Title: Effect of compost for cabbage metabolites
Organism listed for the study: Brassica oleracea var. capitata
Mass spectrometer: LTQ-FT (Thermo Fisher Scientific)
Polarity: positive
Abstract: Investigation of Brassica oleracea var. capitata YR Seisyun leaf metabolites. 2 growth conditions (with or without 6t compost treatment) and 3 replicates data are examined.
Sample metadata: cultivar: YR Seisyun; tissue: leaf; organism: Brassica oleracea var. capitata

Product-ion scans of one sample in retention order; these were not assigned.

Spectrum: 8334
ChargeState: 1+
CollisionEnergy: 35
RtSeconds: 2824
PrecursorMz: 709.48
x: [523.55, 561.34, 596.94, 597.57, 611.60, 691.52]
rel_int: [3, 4, 5, 100, 5, 3]

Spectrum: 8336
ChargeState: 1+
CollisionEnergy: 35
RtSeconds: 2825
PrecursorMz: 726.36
x: [264.37, 269.52, 341.46, 371.46, 427.03, 443.40, 456.45, 594.07, 596.47, 609.13, 612.63, 613.29, 614.48, 627.39, 628.54, 631.51, 635.73, 646.47, 666.72, 693.63, 707.36, 708.73]
rel_int: [10, 12, 9, 20, 20, 12, 10, 13, 36, 26, 29, 100, 19, 73, 29, 9, 16, 8, 9, 12, 63, 21]

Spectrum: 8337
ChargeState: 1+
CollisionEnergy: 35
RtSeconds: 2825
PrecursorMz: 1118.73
x: [486.24, 491.44, 558.60, 588.55, 709.43, 722.57, 781.69, 809.51, 847.34, 858.34, 859.43, 875.67, 877.51, 883.45, 884.54, 896.63, 948.45, 962.71, 1008.70, 1013.80, 1033.30, 1091.68]
rel_int: [10, 16, 8, 13, 17, 17, 24, 17, 23, 16, 9, 13, 26, 13, 13, 13, 10, 28, 41, 8, 7, 100]

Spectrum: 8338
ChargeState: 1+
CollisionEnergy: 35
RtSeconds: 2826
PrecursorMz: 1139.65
x: [1010.58, 1053.64, 1081.60, 1111.64, 1121.61]
rel_int: [4, 3, 100, 3, 38]

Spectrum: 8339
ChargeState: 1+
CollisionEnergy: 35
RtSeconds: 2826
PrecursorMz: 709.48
x: [317.24, 561.54, 596.80, 597.47, 611.28, 691.46]
rel_int: [3, 4, 16, 100, 8, 6]

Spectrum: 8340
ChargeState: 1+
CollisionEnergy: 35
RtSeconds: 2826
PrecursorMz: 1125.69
x: [995.62, 996.74, 1038.67, 1066.59, 1067.62, 1096.67, 1097.73, 1106.67, 1107.67]
rel_int: [7, 6, 3, 100, 98, 4, 5, 23, 25]

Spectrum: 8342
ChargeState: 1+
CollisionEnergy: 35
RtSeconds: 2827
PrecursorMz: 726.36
x: [204.99, 251.13, 256.06, 330.11, 341.33, 371.53, 391.05, 417.56, 448.01, 459.22, 561.51, 566.41, 596.23, 612.75, 613.47, 614.61, 627.34, 628.26, 640.92, 707.10, 707.74, 708.46]
rel_int: [17, 19, 16, 19, 17, 28, 25, 15, 21, 21, 17, 23, 30, 100, 90, 22, 70, 62, 16, 60, 59, 26]

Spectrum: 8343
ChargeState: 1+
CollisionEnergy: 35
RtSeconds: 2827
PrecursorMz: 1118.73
x: [736.62, 795.23, 799.56, 825.44, 879.25, 885.31, 907.31, 915.73, 920.49, 948.84, 962.36, 980.23, 985.44, 1000.89, 1005.44, 1008.60, 1021.84, 1057.47, 1075.65, 1089.25, 1090.55, 1091.62]
rel_int: [10, 16, 25, 12, 9, 11, 9, 11, 8, 15, 28, 10, 15, 18, 9, 26, 11, 11, 10, 30, 18, 100]

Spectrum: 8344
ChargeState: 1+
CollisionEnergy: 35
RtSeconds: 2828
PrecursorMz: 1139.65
x: [1010.56, 1081.60, 1121.65]
rel_int: [4, 100, 35]

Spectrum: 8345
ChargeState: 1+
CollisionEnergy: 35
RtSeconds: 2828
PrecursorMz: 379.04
x: [310.00, 311.00]
rel_int: [34, 100]

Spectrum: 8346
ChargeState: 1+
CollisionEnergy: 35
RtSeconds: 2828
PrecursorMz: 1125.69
x: [995.62, 996.66, 1039.58, 1066.54, 1067.61, 1097.64, 1106.64, 1107.68]
rel_int: [7, 6, 3, 100, 96, 4, 20, 26]

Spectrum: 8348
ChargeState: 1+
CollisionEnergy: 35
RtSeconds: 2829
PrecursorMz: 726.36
x: [259.19, 329.41, 355.52, 385.52, 389.11, 432.99, 459.26, 497.44, 498.63, 596.34, 597.21, 613.42, 614.48, 627.46, 628.41, 632.84, 645.88, 670.63, 672.63, 679.50, 707.38, 708.18]
rel_int: [7, 8, 9, 9, 9, 7, 6, 10, 7, 7, 7, 100, 21, 41, 28, 15, 13, 6, 8, 10, 28, 34]

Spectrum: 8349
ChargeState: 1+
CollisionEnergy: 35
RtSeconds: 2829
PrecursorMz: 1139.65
x: [1010.66, 1081.58, 1111.60, 1121.58]
rel_int: [3, 100, 3, 37]

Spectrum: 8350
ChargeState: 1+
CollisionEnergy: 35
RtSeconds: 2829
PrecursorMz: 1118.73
x: [491.33, 524.67, 669.33, 761.24, 833.16, 879.80, 880.77, 916.60, 929.26, 948.88, 955.41, 956.78, 964.77, 989.57, 1006.74, 1008.51, 1016.19, 1035.79, 1074.16, 1089.56, 1091.04, 1091.82]
rel_int: [20, 23, 34, 23, 24, 18, 30, 20, 24, 21, 18, 15, 32, 26, 21, 30, 26, 29, 16, 18, 100, 64]

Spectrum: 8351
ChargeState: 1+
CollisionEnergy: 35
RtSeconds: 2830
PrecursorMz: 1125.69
x: [995.69, 996.63, 1038.69, 1039.62, 1066.60, 1067.62, 1096.64, 1097.78, 1106.65, 1107.66]
rel_int: [7, 5, 4, 4, 93, 100, 4, 3, 23, 27]

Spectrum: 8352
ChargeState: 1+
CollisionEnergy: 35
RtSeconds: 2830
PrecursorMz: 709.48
x: [471.15, 579.52, 596.45, 597.49, 611.33, 691.36]
rel_int: [4, 8, 4, 100, 5, 7]

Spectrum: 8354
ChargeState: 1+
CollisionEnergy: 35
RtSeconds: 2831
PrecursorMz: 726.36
x: [286.97, 345.11, 409.12, 447.99, 463.50, 502.30, 548.59, 557.71, 571.43, 584.81, 595.31, 596.23, 613.41, 614.42, 627.13, 627.89, 628.80, 646.68, 654.59, 669.60, 707.50, 708.35]
rel_int: [23, 28, 14, 14, 43, 13, 22, 17, 24, 12, 38, 19, 71, 43, 44, 53, 47, 24, 29, 18, 100, 41]

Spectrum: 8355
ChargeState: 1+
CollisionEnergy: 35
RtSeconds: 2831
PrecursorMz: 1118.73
x: [602.55, 654.07, 671.07, 705.30, 779.61, 780.67, 799.88, 800.68, 828.41, 913.58, 926.33, 962.96, 987.18, 990.74, 993.71, 1004.50, 1008.75, 1021.37, 1075.69, 1087.18, 1089.72, 1091.68]
rel_int: [33, 18, 62, 27, 18, 22, 27, 21, 25, 31, 41, 20, 17, 21, 30, 22, 92, 47, 40, 44, 51, 100]

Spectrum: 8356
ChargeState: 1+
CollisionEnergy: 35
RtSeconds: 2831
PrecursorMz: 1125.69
x: [995.58, 996.57, 1038.70, 1039.73, 1065.96, 1066.68, 1067.63, 1096.77, 1097.79, 1106.64, 1107.67]
rel_int: [8, 6, 3, 3, 12, 100, 88, 4, 3, 24, 25]

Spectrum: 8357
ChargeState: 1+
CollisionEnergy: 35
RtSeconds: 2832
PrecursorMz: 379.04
x: [309.98, 310.97]
rel_int: [32, 100]

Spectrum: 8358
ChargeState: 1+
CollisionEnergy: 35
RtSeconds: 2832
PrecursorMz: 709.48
x: [541.56, 597.40, 611.40, 691.14]
rel_int: [3, 100, 10, 15]

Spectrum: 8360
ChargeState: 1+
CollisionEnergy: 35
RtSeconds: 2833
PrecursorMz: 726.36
x: [209.31, 280.19, 323.57, 329.17, 371.14, 447.34, 465.84, 482.82, 596.53, 597.60, 609.27, 612.53, 613.51, 614.59, 627.20, 628.52, 641.64, 646.83, 693.91, 698.47, 707.33, 708.36]
rel_int: [9, 8, 6, 15, 6, 7, 9, 7, 21, 15, 21, 18, 100, 37, 59, 29, 21, 9, 9, 14, 43, 43]

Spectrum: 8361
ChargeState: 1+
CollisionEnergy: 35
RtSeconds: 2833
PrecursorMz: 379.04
x: [309.98, 310.96]
rel_int: [32, 100]

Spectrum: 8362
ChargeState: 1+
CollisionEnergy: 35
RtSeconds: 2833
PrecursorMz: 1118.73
x: [554.11, 621.46, 623.44, 652.75, 722.71, 734.46, 744.63, 753.50, 763.43, 812.66, 850.73, 894.63, 911.03, 1007.57, 1008.48, 1043.73, 1056.83, 1061.03, 1075.53, 1089.50, 1091.63, 1099.54]
rel_int: [17, 19, 23, 16, 17, 19, 23, 19, 24, 20, 23, 16, 30, 14, 22, 39, 33, 14, 30, 20, 100, 13]

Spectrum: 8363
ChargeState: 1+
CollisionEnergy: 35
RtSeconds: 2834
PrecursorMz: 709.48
x: [596.39, 597.45, 611.54, 691.54]
rel_int: [9, 100, 8, 4]

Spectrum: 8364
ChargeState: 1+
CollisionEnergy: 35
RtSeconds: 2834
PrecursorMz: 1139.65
x: [1010.55, 1053.62, 1081.56, 1121.63]
rel_int: [4, 3, 100, 40]

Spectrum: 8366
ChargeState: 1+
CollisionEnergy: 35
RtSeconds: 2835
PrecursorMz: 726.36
x: [265.15, 303.22, 333.36, 368.56, 375.27, 569.54, 583.59, 585.93, 595.48, 596.44, 609.15, 612.23, 613.37, 627.40, 628.54, 631.43, 641.46, 654.78, 679.88, 707.42, 708.36, 709.16]
rel_int: [8, 8, 10, 9, 18, 14, 11, 10, 11, 26, 20, 10, 100, 82, 58, 27, 19, 13, 8, 13, 36, 16]

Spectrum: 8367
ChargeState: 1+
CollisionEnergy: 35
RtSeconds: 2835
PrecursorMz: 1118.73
x: [537.29, 540.57, 600.74, 719.66, 736.48, 779.60, 782.03, 785.63, 791.56, 879.40, 910.52, 914.68, 922.67, 962.59, 964.40, 985.83, 1008.45, 1060.77, 1075.73, 1089.55, 1091.28, 1091.91]
rel_int: [14, 25, 18, 27, 26, 29, 14, 42, 15, 14, 25, 28, 29, 58, 61, 22, 15, 14, 25, 22, 47, 100]

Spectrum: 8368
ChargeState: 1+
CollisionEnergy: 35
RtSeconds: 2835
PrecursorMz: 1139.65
x: [1010.52, 1081.56, 1111.58, 1121.59]
rel_int: [4, 100, 3, 38]

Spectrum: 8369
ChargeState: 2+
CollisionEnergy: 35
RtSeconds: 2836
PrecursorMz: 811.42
x: [666.06, 666.87, 680.16, 680.99, 722.61, 723.53, 727.94, 736.64, 737.48, 788.19, 788.96, 793.27, 794.08, 801.62, 1065.51, 1066.58, 1164.58, 1165.62, 1166.71, 1221.52, 1222.69]
rel_int: [11, 4, 56, 12, 11, 6, 5, 100, 22, 20, 7, 7, 8, 4, 5, 6, 11, 12, 4, 6, 5]

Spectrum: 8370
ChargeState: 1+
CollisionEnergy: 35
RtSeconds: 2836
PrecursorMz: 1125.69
x: [995.65, 996.60, 1038.72, 1065.99, 1066.68, 1067.63, 1096.60, 1106.67, 1107.63]
rel_int: [7, 5, 3, 13, 100, 74, 4, 27, 22]

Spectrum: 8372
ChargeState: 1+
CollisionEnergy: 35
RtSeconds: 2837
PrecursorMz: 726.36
x: [259.38, 333.32, 360.26, 372.02, 415.78, 465.50, 471.92, 514.31, 597.57, 609.33, 610.59, 613.34, 614.34, 627.53, 628.49, 641.47, 645.67, 655.74, 689.11, 694.23, 707.63, 708.48]
rel_int: [15, 23, 11, 20, 12, 11, 11, 46, 75, 16, 15, 89, 60, 71, 37, 100, 24, 14, 16, 24, 62, 62]

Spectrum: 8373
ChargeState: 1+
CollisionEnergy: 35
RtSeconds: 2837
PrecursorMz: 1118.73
x: [561.57, 669.35, 685.56, 722.52, 736.54, 777.80, 779.45, 820.60, 868.62, 881.84, 910.78, 914.22, 948.64, 962.81, 1007.88, 1008.70, 1023.83, 1074.48, 1075.69, 1089.41, 1091.19, 1091.98]
rel_int: [28, 31, 22, 61, 71, 22, 23, 40, 37, 26, 52, 37, 48, 71, 20, 49, 16, 43, 71, 100, 40, 58]

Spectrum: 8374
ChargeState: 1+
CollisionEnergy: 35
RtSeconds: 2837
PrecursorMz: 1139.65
x: [1081.52, 1111.60, 1121.63]
rel_int: [100, 4, 37]

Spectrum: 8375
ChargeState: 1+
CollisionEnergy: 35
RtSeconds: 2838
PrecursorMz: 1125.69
x: [995.60, 996.62, 1038.81, 1039.69, 1066.58, 1067.61, 1097.65, 1106.63, 1107.73]
rel_int: [8, 6, 3, 4, 85, 100, 4, 18, 24]

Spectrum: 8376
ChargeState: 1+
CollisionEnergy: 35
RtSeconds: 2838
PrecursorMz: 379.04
x: [310.01, 311.04]
rel_int: [33, 100]

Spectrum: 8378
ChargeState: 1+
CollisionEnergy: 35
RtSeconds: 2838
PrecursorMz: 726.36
x: [209.13, 273.26, 349.72, 368.44, 371.34, 397.48, 460.16, 498.99, 514.20, 529.30, 597.34, 609.00, 613.40, 614.24, 626.66, 627.59, 628.55, 641.23, 652.82, 681.52, 707.83, 709.27]
rel_int: [17, 40, 24, 20, 48, 29, 19, 26, 16, 29, 45, 41, 48, 20, 29, 100, 63, 23, 27, 32, 47, 24]

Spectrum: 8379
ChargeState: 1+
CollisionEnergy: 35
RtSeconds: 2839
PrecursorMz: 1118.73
x: [362.03, 390.41, 588.80, 595.66, 649.19, 663.07, 674.77, 730.60, 758.04, 820.80, 852.57, 877.45, 920.36, 962.11, 964.70, 1008.26, 1009.00, 1021.40, 1075.63, 1089.34, 1091.46, 1101.63]
rel_int: [16, 24, 21, 15, 28, 20, 18, 34, 15, 23, 17, 20, 19, 33, 14, 43, 15, 31, 29, 20, 100, 42]

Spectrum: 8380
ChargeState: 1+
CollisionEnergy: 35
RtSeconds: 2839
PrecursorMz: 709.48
x: [596.91, 597.61, 611.36, 638.28, 691.42]
rel_int: [16, 100, 10, 3, 9]

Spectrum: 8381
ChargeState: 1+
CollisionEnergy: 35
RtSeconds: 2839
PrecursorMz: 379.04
x: [310.06, 310.95]
rel_int: [41, 100]

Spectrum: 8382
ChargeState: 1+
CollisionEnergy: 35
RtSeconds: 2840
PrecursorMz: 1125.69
x: [995.61, 996.58, 1039.69, 1066.61, 1067.61, 1097.74, 1106.57, 1107.65]
rel_int: [4, 6, 5, 55, 100, 4, 11, 27]

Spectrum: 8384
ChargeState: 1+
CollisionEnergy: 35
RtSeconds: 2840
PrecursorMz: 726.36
x: [333.47, 349.47, 354.74, 371.12, 372.49, 374.81, 391.36, 444.21, 474.21, 551.37, 601.30, 609.39, 613.21, 613.89, 627.36, 628.38, 631.49, 641.37, 655.61, 707.47, 708.40, 709.37]
rel_int: [20, 13, 20, 29, 16, 16, 20, 13, 17, 16, 19, 92, 100, 77, 62, 42, 22, 65, 27, 72, 20, 17]

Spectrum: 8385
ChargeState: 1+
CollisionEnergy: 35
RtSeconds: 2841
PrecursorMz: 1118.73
x: [445.41, 491.79, 678.63, 722.61, 736.51, 785.64, 835.77, 877.62, 910.76, 944.59, 962.84, 984.66, 990.26, 994.17, 1003.99, 1008.64, 1021.80, 1034.69, 1075.68, 1088.59, 1091.06, 1091.71]
rel_int: [20, 20, 28, 14, 17, 17, 27, 10, 19, 10, 32, 10, 32, 13, 11, 44, 17, 10, 40, 13, 38, 100]

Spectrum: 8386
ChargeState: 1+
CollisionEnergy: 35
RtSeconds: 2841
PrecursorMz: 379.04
x: [310.00, 311.01]
rel_int: [31, 100]

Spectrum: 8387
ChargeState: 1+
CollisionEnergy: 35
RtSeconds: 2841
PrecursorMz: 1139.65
x: [1010.55, 1081.58, 1121.61]
rel_int: [5, 100, 35]

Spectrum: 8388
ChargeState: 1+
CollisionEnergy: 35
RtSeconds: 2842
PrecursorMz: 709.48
x: [523.68, 579.62, 597.46, 611.49, 691.52]
rel_int: [3, 3, 100, 7, 5]

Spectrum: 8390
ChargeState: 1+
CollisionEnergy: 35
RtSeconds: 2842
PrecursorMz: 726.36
x: [315.35, 373.12, 437.53, 460.91, 514.18, 516.16, 585.39, 588.68, 595.71, 596.42, 609.43, 612.63, 613.39, 627.39, 628.30, 631.53, 641.26, 646.55, 679.58, 682.27, 707.21, 707.98]
rel_int: [12, 13, 8, 10, 8, 7, 8, 7, 21, 80, 21, 15, 88, 80, 22, 13, 26, 7, 7, 13, 23, 100]

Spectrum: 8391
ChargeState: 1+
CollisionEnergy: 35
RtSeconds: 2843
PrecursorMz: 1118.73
x: [498.72, 694.33, 722.53, 787.52, 799.47, 828.64, 865.48, 877.27, 895.79, 916.73, 918.87, 942.56, 962.71, 985.85, 990.58, 1008.70, 1021.72, 1048.64, 1061.64, 1073.82, 1089.57, 1091.76]
rel_int: [12, 11, 20, 14, 16, 13, 33, 38, 17, 10, 10, 14, 31, 7, 15, 23, 8, 11, 20, 16, 19, 100]

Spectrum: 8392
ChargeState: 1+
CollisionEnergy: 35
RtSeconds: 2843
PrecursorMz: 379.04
x: [309.92, 310.96]
rel_int: [32, 100]

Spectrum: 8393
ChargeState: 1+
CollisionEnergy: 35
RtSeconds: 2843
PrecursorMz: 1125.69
x: [995.63, 996.65, 1039.71, 1066.61, 1067.61, 1096.65, 1106.64, 1107.67]
rel_int: [6, 6, 3, 100, 74, 3, 22, 20]

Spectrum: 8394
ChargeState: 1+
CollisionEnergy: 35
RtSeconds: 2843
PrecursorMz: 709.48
x: [596.43, 597.42, 598.03, 611.36, 691.52, 692.34]
rel_int: [7, 100, 4, 9, 10, 3]

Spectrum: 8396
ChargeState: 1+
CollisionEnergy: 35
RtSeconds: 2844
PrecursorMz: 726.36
x: [287.04, 315.34, 371.31, 421.57, 460.23, 469.12, 493.63, 585.27, 596.73, 611.79, 613.01, 613.65, 614.55, 627.52, 631.71, 632.63, 641.37, 664.70, 707.32, 708.26, 709.09, 717.98]
rel_int: [12, 33, 23, 11, 11, 16, 13, 10, 26, 17, 44, 98, 30, 100, 14, 15, 30, 13, 73, 81, 25, 13]

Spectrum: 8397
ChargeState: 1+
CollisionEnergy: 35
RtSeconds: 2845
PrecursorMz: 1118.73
x: [366.38, 602.43, 608.20, 688.45, 748.55, 782.42, 819.38, 833.75, 877.58, 944.71, 962.66, 971.58, 1008.60, 1015.63, 1033.84, 1075.80, 1089.51, 1090.29, 1091.27, 1091.87, 1100.49, 1101.73]
rel_int: [12, 21, 21, 16, 22, 17, 18, 29, 44, 25, 18, 15, 30, 18, 26, 43, 26, 12, 100, 79, 20, 29]

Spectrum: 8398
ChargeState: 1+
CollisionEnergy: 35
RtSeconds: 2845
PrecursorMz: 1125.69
x: [995.63, 996.67, 1066.61, 1067.62, 1096.62, 1106.67, 1107.64]
rel_int: [6, 4, 100, 56, 3, 23, 17]

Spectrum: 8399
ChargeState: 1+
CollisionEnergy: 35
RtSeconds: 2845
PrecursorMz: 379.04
x: [310.04, 310.96]
rel_int: [36, 100]

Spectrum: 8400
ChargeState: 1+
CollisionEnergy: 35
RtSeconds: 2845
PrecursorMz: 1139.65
x: [1010.69, 1080.96, 1081.59, 1111.70, 1121.08, 1121.70]
rel_int: [4, 8, 100, 3, 4, 38]

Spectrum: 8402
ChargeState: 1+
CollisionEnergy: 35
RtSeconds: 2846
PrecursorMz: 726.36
x: [275.35, 287.20, 314.14, 317.38, 424.93, 443.19, 470.45, 553.39, 580.22, 585.43, 601.42, 604.15, 613.41, 614.63, 627.41, 628.58, 631.30, 641.38, 679.46, 690.23, 707.12, 708.18]
rel_int: [9, 31, 12, 9, 9, 14, 10, 16, 12, 12, 16, 11, 100, 21, 91, 17, 14, 31, 15, 9, 46, 39]

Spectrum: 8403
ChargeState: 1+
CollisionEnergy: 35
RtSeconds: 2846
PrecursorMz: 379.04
x: [310.00, 310.95]
rel_int: [32, 100]

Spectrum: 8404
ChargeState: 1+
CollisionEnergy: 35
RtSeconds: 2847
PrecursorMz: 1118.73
x: [474.26, 588.51, 672.55, 727.69, 737.70, 767.35, 776.35, 779.19, 895.61, 910.83, 916.29, 928.57, 962.85, 990.31, 1008.54, 1031.53, 1048.75, 1074.61, 1075.73, 1091.45, 1100.29, 1101.54]
rel_int: [11, 10, 11, 17, 11, 13, 11, 15, 14, 20, 50, 18, 27, 14, 17, 11, 24, 14, 17, 100, 32, 21]

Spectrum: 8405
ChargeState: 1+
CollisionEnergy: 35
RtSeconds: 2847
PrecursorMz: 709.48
x: [355.21, 452.88, 500.32, 579.40, 596.87, 597.54, 611.34, 615.54, 638.57, 690.59, 691.47]
rel_int: [3, 3, 3, 3, 4, 100, 3, 4, 4, 5, 7]
